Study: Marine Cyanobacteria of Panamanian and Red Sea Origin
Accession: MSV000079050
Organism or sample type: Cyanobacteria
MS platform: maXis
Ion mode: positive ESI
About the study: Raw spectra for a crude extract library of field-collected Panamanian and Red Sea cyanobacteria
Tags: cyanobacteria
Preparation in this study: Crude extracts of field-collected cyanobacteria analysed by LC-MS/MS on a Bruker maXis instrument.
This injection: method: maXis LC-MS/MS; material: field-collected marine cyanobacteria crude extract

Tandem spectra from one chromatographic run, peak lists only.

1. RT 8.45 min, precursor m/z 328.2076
328.207 100
326.381 5
323.224 5
315.702 4
306.187 4
295.190 4
281.176 5
265.701 4
265.191 5
256.187 4
252.175 4
250.192 5
249.183 4
247.184 15
243.178 9
238.185 8
237.178 37
236.169 4
234.182 4
232.172 5
229.164 5
228.220 5
228.174 21
225.166 4
223.175 4
220.170 4
219.170 10
216.165 4
211.161 5
210.166 18
109.102 4
98.975 6

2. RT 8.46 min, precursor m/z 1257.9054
643.454 4
642.458 11
641.455 31
640.445 50
639.445 100
637.440 5
636.456 4

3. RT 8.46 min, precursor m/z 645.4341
645.436 14
643.463 19
642.459 100
642.318 5
641.450 20
628.356 7
627.361 5
588.369 5
554.321 5
548.870 6
509.301 6
493.305 4
483.349 5
480.398 4
479.396 4
469.384 8
459.278 4
457.495 5
451.300 10
437.403 8
411.348 5
394.383 5
349.353 4
349.205 5
345.235 6
337.709 5
337.208 4
330.222 5
329.226 9
328.753 5
328.708 6
328.207 19
265.704 5
247.181 4
219.113 5
139.112 5

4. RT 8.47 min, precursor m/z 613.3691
613.372 7
455.408 16
437.398 33
420.387 3
419.385 30
411.377 7
395.348 3
394.374 11
393.371 100
377.341 13
363.368 3
349.346 15
331.340 4
267.273 4
197.187 3
137.132 4
111.117 5
109.101 6
95.084 4

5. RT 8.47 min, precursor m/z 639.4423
639.445 100
637.448 2
636.938 2
636.438 3
598.421 1
597.427 2
596.421 10
595.419 22
478.391 2
477.389 9
456.412 1
439.407 1
438.403 1
437.390 1
433.362 1
328.710 3
328.209 4
265.191 3
256.188 2
248.188 1
247.181 3
219.170 1
210.163 2

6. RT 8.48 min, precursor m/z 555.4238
537.421 4
519.405 4
447.389 4
412.381 7
411.384 5
395.379 13
394.377 48
393.373 100
383.351 11
381.371 15
377.322 7
375.367 5
371.230 3
366.340 4
365.343 12
319.343 6
263.271 3
255.273 4
249.257 3
226.274 4
189.084 4
145.052 4
137.131 5
123.115 5
111.117 8
109.101 8
99.043 4
95.084 3

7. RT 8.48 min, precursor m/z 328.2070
328.209 100
326.377 5
315.211 2
268.884 2
265.192 3
263.237 3
256.185 2
250.188 2
248.176 2
247.182 6
244.179 2
243.180 5
243.096 3
242.182 3
241.180 2
240.177 3
239.173 4
237.180 19
232.734 3
232.179 2
228.172 22
225.163 2
220.163 2
219.168 9
215.170 2
210.165 8
208.159 2
206.153 3
188.156 2
185.017 2
181.153 2
173.091 2
161.108 2
158.992 3

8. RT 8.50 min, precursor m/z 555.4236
517.240 4
501.399 5
411.379 6
395.380 3
394.376 29
393.373 100
384.361 6
383.343 5
381.371 10
377.320 4
365.339 5
347.364 4
319.337 3
245.221 3
243.189 4
228.181 4
179.177 5
145.052 3
127.040 5
123.118 11
121.099 5
109.101 7
97.104 6
97.028 4
95.085 9

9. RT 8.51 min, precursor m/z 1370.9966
1370.998 7
757.539 7
756.548 15
755.550 43
755.390 4
754.546 100
752.447 6
715.378 4
641.472 5
639.451 10

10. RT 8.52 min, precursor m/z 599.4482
597.365 6
597.295 8
581.451 7
562.409 7
556.433 7
555.424 13
537.408 7
530.790 6
520.403 7
519.496 7
501.398 7
477.408 11
438.406 8
437.408 9
429.359 6
420.389 6
419.386 14
418.378 6
412.376 7
411.382 20
395.382 16
394.376 49
393.372 100
382.365 9
381.374 7
377.339 8
366.351 7
365.338 10
347.326 9
294.719 7
123.117 8
121.066 6
111.114 7
109.099 10
95.085 10
75.881 6

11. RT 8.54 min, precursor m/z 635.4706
595.418 27
477.394 8
474.424 16
473.420 55
457.416 7
456.412 34
455.410 75
438.405 34
437.399 100
419.385 11
412.387 11
411.383 17
396.351 10
395.352 15
394.373 9
393.374 16
376.366 33
375.363 79
358.356 11
357.354 19
349.347 11
333.310 8
331.336 7
328.202 10
305.286 8
291.267 8
261.252 8
221.189 8
205.199 9
149.132 20
135.118 17
123.116 11
121.104 7
111.116 8
109.101 12
95.086 9

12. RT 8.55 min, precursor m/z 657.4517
657.453 100
655.438 20
654.938 2
654.550 2
654.447 4
496.410 7
495.397 10
494.384 2
483.795 2
474.425 2
457.429 2
437.402 2
361.233 3
345.244 2
256.185 2

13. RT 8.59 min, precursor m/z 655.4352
655.439 100
653.418 11
652.428 11
612.416 4
611.418 8
597.392 8
537.345 7
494.392 5
493.386 12
478.369 4
439.349 7
437.404 5
354.184 4
345.242 5
329.172 8
263.169 7
162.137 6

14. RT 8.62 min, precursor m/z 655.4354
655.437 100
653.443 9
629.347 3
611.409 15
556.476 5
494.396 5
493.381 8
449.358 4
413.191 5
357.692 5
345.243 3
332.670 5
329.875 5
320.212 5
311.191 4
259.167 5
236.149 4
225.074 4
181.981 6

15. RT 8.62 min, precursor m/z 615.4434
613.379 13
597.424 8
458.435 11
457.424 96
453.387 13
440.416 12
439.414 90
437.398 8
422.410 24
421.404 100
411.380 8
409.368 13
404.396 9
403.391 62
395.386 23
394.379 14
393.371 32
385.383 26
379.357 13
377.372 8
377.338 11
359.367 16
349.344 13
345.238 10
325.305 8
281.243 8
207.209 10
203.169 10
199.166 9
137.133 9
135.118 13
121.103 15
111.117 20
109.120 8
109.100 23
95.086 10

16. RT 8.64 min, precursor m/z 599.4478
599.450 6
556.426 3
555.422 6
541.391 4
539.391 6
520.401 7
477.397 6
461.393 3
447.387 3
438.407 7
420.386 4
419.388 12
417.369 4
413.383 4
412.392 7
411.386 12
403.397 4
395.385 5
394.377 32
393.371 100
377.347 8
375.364 12
349.345 4
347.331 3
323.164 3
249.250 8
235.203 4
179.175 5
173.133 6
145.048 5
133.084 5
125.134 6
123.114 9
117.067 6
111.117 4
109.098 7

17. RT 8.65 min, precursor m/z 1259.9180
948.671 3
947.701 3
644.532 3
643.475 7
642.463 53
642.056 3
641.459 100
640.451 13
639.444 27
638.946 5
638.548 3
638.453 7
637.943 7
637.440 7
632.897 3
495.314 3
459.438 3
457.421 3

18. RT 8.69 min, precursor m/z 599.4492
599.450 6
597.457 4
555.426 8
537.405 5
515.319 6
478.400 4
459.385 6
441.389 7
438.400 5
437.393 6
435.371 4
420.401 9
419.386 10
418.380 7
417.377 8
412.386 6
411.388 9
395.377 9
394.377 58
393.371 100
383.374 4
381.376 7
377.336 4
375.366 11
365.332 5
363.378 5
359.322 4
347.334 6
346.789 6
313.273 4
147.045 6
109.120 6
97.101 6

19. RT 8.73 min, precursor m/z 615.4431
613.302 10
507.346 8
458.438 5
457.424 24
456.411 6
455.405 27
439.411 10
438.403 9
437.398 24
422.408 9
421.403 32
420.392 11
419.386 42
404.399 9
403.394 38
395.384 7
394.375 14
393.372 100
385.385 12
381.369 7
377.343 11
359.371 7
349.349 20
307.166 7
248.192 7
247.248 7
247.179 6
191.181 11
179.176 6
135.116 13
133.101 6
123.121 7
121.100 11
107.084 6
97.101 5
95.085 7

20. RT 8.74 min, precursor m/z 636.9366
636.938 46
596.414 44
595.417 63
491.341 10
474.426 33
473.418 58
457.416 14
456.416 23
455.409 100
439.412 11
438.400 24
437.398 76
429.243 10
420.387 14
419.387 23
411.386 13
395.351 17
394.374 12
393.378 38
376.365 37
375.362 53
358.355 14
357.347 11
349.349 11
338.227 11
333.377 10
329.214 15
328.713 24
328.206 52
321.316 10
315.196 10
291.267 11
186.076 10
125.128 13
123.114 10
96.117 10

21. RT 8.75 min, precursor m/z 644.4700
644.465 17
642.458 48
642.385 7
642.007 5
641.451 100
641.338 5
640.449 7
596.419 6
497.321 7
475.386 7
469.388 26
437.295 9
411.344 18
383.404 5
375.365 10
364.387 5
345.251 8
343.225 12
342.214 6
341.214 7
337.720 10
337.208 6
328.211 10
247.184 8
143.173 7

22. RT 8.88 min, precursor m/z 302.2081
302.210 100
285.218 6
237.219 5
212.248 6
151.112 7
147.132 7

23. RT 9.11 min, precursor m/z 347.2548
347.255 100
345.290 3
345.241 26
345.173 2
329.205 2
327.079 2
309.206 2
214.051 2
211.815 2
201.091 3

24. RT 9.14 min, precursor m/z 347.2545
347.257 100
345.241 20
337.215 2
331.209 1
329.223 2
328.198 2
305.184 2
274.972 2
266.701 2
261.080 2
233.083 3
224.951 2
195.061 2
181.989 2
169.106 2
105.070 2

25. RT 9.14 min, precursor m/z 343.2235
343.225 100
335.251 22
279.230 16
261.224 14
240.147 21

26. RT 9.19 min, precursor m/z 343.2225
343.224 100
302.203 5
301.179 8
163.113 8

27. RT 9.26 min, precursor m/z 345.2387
345.239 100
343.225 10
343.171 3
327.193 3
323.684 3
289.139 4

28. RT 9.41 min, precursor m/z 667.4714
667.472 35
664.448 8
663.514 8
650.451 9
623.456 8
497.315 12
440.196 9
438.397 6
384.191 6
377.251 5
346.242 46
345.239 100
344.234 6
343.179 7
305.254 6

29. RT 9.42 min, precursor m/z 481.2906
481.295 100
479.301 5
479.170 5
466.256 7
384.189 6
356.231 21
355.226 46
352.217 7
351.184 6
249.120 7
133.097 4

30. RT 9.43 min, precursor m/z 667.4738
667.476 28
664.914 4
664.570 3
663.506 4
624.447 6
623.445 3
505.429 3
477.394 5
384.196 5
367.191 5
347.245 8
346.244 27
345.239 100
239.066 4
208.117 4

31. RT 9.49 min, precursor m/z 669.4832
669.488 53
667.472 67
667.363 5
665.849 5
625.446 8
624.451 9
623.458 9
492.781 10
384.202 5
347.250 14
346.245 34
345.240 100
223.090 14
102.066 8

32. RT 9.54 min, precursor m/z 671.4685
671.472 100
669.458 9
669.319 2
668.478 9
667.481 6
657.441 2
651.443 2
626.462 3
625.438 3
624.455 2
623.440 2
546.323 3
545.320 2
471.242 2
379.242 2
353.160 2
347.248 2
346.246 19
345.238 30
342.216 2
319.192 2
314.127 3
282.276 2
267.121 2
261.195 3
166.091 3

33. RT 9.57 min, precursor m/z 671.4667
671.469 100
669.448 29
668.488 10
625.451 4
602.382 4
545.306 6
530.894 6
497.314 6
494.426 4
413.176 4
384.195 4
346.240 4
345.241 21
324.188 4
267.126 4
224.075 6

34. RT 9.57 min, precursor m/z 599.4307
599.426 19
597.512 12
597.419 19
585.489 45
584.487 100
579.343 19
566.472 43
498.213 14
349.268 16
339.230 13
338.206 38
337.205 61
325.215 12
321.228 28
319.196 58
300.290 25
284.212 14
282.282 54
265.253 26
264.267 74
254.286 18
245.271 16
244.167 15
239.199 22
221.191 13
213.026 15
210.116 14
203.174 12
186.127 14
157.089 14
149.133 13
138.053 17
137.102 13
133.087 14
123.116 20
107.970 14

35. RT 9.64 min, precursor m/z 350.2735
350.273 100
311.233 24
191.146 20

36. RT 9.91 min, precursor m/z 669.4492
669.451 24
667.471 7
667.375 3
666.408 3
645.832 5
641.342 3
553.410 8
505.386 6
495.380 4
475.367 4
348.259 27
347.257 100
346.243 4
343.189 4
327.143 5
313.163 4
133.064 5

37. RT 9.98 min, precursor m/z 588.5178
588.519 87
585.521 12
585.392 24
571.518 44
570.505 52
564.239 11
533.256 100
530.339 14
519.239 15
505.221 16
492.250 46
487.253 19
461.233 14
460.223 31
447.225 28
433.251 15
428.858 19
421.263 23
418.221 12
358.197 21
334.243 19
298.169 13
293.205 18
286.151 18
283.286 24
282.279 32
280.155 11
264.273 28
260.126 12
252.272 12
223.002 17
210.088 16
146.116 16

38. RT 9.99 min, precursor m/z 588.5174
588.520 29
585.373 12
571.520 11
570.505 37
565.337 13
565.278 11
564.235 11
563.249 11
534.489 8
533.260 100
530.345 10
515.241 9
505.222 30
487.242 10
474.269 10
473.242 17
462.230 12
461.233 32
460.224 12
449.237 8
447.227 9
433.241 14
431.185 8
347.939 12
300.284 8
282.282 15
281.132 9
280.150 17
270.274 19
265.267 17
264.270 21
257.151 11
252.268 9
174.129 11
144.106 11
95.029 12

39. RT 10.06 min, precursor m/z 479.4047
479.407 100
342.706 6
234.111 4
157.126 6

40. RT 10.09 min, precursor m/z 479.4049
479.407 100
477.345 11
477.292 5
435.382 5
383.797 8
321.224 8
283.266 6
205.087 8
149.020 6
141.098 6
